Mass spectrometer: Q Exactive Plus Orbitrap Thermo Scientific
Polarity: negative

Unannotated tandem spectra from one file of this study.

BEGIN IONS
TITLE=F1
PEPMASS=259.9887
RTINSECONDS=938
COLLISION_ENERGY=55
123.996 5
159.973 100
END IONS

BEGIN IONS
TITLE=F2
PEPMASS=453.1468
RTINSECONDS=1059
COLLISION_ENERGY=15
391.063 74
453.148 100
END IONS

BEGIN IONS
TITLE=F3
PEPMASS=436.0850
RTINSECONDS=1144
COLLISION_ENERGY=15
136.013 8
145.027 11
149.020 8
164.032 9
168.026 9
170.022 11
180.027 8
182.022 7
184.038 13
189.040 13
191.019 22
191.055 100
219.050 7
228.028 40
246.061 46
389.083 24
398.068 11
418.074 10
END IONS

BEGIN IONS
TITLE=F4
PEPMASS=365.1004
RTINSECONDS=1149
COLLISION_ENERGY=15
250.110 11
276.089 18
293.116 100
321.110 7
347.090 8
END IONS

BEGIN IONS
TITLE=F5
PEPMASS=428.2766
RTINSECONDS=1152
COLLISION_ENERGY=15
382.271 100
END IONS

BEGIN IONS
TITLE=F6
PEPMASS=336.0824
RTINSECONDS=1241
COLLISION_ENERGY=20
258.105 1
336.082 100
END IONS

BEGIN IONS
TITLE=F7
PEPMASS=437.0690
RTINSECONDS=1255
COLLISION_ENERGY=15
145.027 10
189.039 15
191.055 13
201.017 5
250.075 28
391.064 6
393.079 100
END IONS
